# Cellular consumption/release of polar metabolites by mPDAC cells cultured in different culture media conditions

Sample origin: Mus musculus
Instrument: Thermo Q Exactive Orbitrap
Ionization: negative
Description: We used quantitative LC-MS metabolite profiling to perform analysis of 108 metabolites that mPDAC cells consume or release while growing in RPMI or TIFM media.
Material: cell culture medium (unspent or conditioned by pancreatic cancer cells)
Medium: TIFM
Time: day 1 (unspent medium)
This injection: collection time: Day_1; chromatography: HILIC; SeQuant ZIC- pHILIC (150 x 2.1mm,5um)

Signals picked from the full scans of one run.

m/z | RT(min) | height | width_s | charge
94.994 | 15.22 | 1.7e5 | 21 | -
348.869 | 15.24 | 2.2e4 | 35 | -
163.989 | 15.24 | 2.2e4 | 99 | -
270.891 | 15.26 | 6.9e4 | 48 | -
446.852 | 15.26 | 4.6e4 | 56 | -
196.912 | 15.28 | 8.3e4 | 58 | -
428.841 | 15.28 | 5.8e4 | 53 | -
662.406 | 15.28 | 2.1e4 | 13 | -
94.994 | 15.30 | 1.9e5 | 5 | -
159.492 | 15.30 | 3.7e4 | 27 | -
194.915 | 15.30 | 3.4e4 | 59 | -
274.883 | 15.32 | 1.3e5 | 63 | -
334.899 | 15.32 | 2.4e4 | 83 | -
350.864 | 15.35 | 2.3e5 | 68 | -
753.662 | 15.35 | 2.0e4 | 15 | -
115.005 | 15.37 | 4.1e4 | 15 | -
103.702 | 15.37 | 2.1e4 | 5 | -
194.899 | 15.39 | 5.2e4 | 18 | -
197.905 | 15.39 | 3.9e4 | 51 | -
275.882 | 15.39 | 2.3e4 | 48 | -
200.988 | 15.39 | 2.0e4 | 34 | -
94.994 | 15.43 | 1.8e5 | 16 | -
140.979 | 15.43 | 2.0e4 | 43 | -
118.928 | 15.47 | 6.3e4 | 68 | -
352.861 | 15.47 | 4.4e4 | 51 | -
194.954 | 15.47 | 2.0e4 | 46 | -
637.964 | 15.49 | 3.0e4 | 11 | -
350.362 | 15.49 | 2.1e4 | 81 | -
112.938 | 15.51 | 1.0e5 | 17 | -
351.863 | 15.51 | 7.2e4 | 53 | -
77.015 | 15.51 | 4.8e4 | 17 | -
115.005 | 15.51 | 3.5e4 | 22 | -
138.021 | 15.51 | 2.0e4 | 40 | -
87.317 | 15.53 | 2.2e4 | 30 | -
662.392 | 15.53 | 2.1e4 | 13 | -
159.495 | 15.55 | 3.8e4 | 12 | -
127.012 | 15.55 | 2.3e4 | 15 | -
124.041 | 15.61 | 2.0e4 | 17 | -
312.852 | 15.63 | 2.0e4 | 22 | -
637.978 | 15.69 | 2.9e4 | 6 | -
429.841 | 15.69 | 2.2e4 | 65 | -
420.858 | 15.73 | 2.3e4 | 33 | -
133.925 | 15.79 | 2.0e4 | 55 | -
94.994 | 15.81 | 1.9e5 | 9 | -
172.952 | 15.81 | 4.1e4 | 19 | -
94.972 | 15.81 | 3.9e4 | 11 | -
637.967 | 15.83 | 3.2e4 | 7 | -
640.841 | 15.83 | 2.3e4 | 27 | -
116.026 | 15.85 | 2.0e4 | 46 | -
137.942 | 15.87 | 4.2e4 | 61 | -
136.045 | 15.87 | 4.1e4 | 22 | -
238.894 | 15.89 | 1.8e5 | 21 | -
137.992 | 15.89 | 3.0e4 | 52 | -
474.846 | 15.89 | 2.1e4 | 27 | -
318.861 | 15.91 | 4.6e4 | 18 | -
865.171 | 15.93 | 2.3e4 | 10 | -
260.876 | 15.95 | 3.1e4 | 23 | -
159.492 | 15.97 | 3.4e4 | 12 | -
94.979 | 16.05 | 8.9e4 | 23 | -
172.953 | 16.05 | 3.6e4 | 17 | -
159.494 | 16.12 | 3.8e4 | 13 | -
398.828 | 16.12 | 2.3e4 | 27 | -
334.982 | 16.14 | 2.3e4 | 7 | -
172.952 | 16.18 | 4.6e4 | 41 | -
340.998 | 16.20 | 2.1e4 | 15 | -
159.436 | 16.20 | 2.0e4 | 18 | -
94.984 | 16.22 | 8.4e4 | 22 | -
172.967 | 16.28 | 3.6e4 | 12 | -
159.493 | 16.28 | 2.8e4 | 11 | -
865.165 | 16.32 | 2.0e4 | 12 | -
94.994 | 16.36 | 2.0e5 | 11 | -
